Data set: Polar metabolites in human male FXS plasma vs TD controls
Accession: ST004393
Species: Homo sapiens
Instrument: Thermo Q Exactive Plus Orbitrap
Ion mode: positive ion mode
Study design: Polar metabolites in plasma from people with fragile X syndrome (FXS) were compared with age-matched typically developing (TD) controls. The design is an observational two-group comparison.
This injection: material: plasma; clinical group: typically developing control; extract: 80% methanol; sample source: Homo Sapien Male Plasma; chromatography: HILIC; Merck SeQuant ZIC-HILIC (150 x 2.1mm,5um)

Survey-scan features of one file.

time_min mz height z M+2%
2.02 727.574 1.6e5 - -
2.02 119.049 1.6e5 - -
2.02 107.086 1.6e5 - -
2.02 228.232 1.5e5 - -
2.02 774.561 1.4e5 - -
2.02 147.080 1.1e5 - -
2.04 183.078 4.7e5 - -
2.04 258.115 4.2e5 - -
2.04 673.527 3.5e5 1 -
2.04 123.080 3.4e5 - -
2.04 258.242 3.2e5 - -
2.04 316.211 2.9e5 - -
2.04 232.136 2.9e5 - -
2.04 249.184 2.8e5 - -
2.04 757.620 2.7e5 - -
2.04 255.159 2.4e5 - -
2.04 283.117 2.1e5 - -
2.04 401.159 2.1e5 - -
2.04 97.065 1.9e5 - -
2.04 111.081 1.6e5 - -
2.04 115.075 1.4e5 - -
2.04 717.589 1.4e5 - -
2.04 77.950 1.3e5 - -
2.04 140.011 1.3e5 - -
2.04 141.091 1.1e5 - -
2.04 165.091 1.1e5 - -
2.04 109.065 1.1e5 - -
2.04 126.074 9.6e4 - -
2.04 193.133 9.3e4 - -
2.04 269.211 9.1e4 - -
2.07 442.160 3.7e5 - -
2.07 218.121 3.2e5 - -
2.07 78.174 2.5e5 - -
2.07 647.511 2.3e5 - -
2.07 172.169 2.2e5 - -
2.07 403.174 1.8e5 - -
2.07 602.587 1.5e5 - -
2.07 155.081 1.1e5 - -
2.07 79.042 9.4e4 - -
2.07 661.527 9.0e4 - -
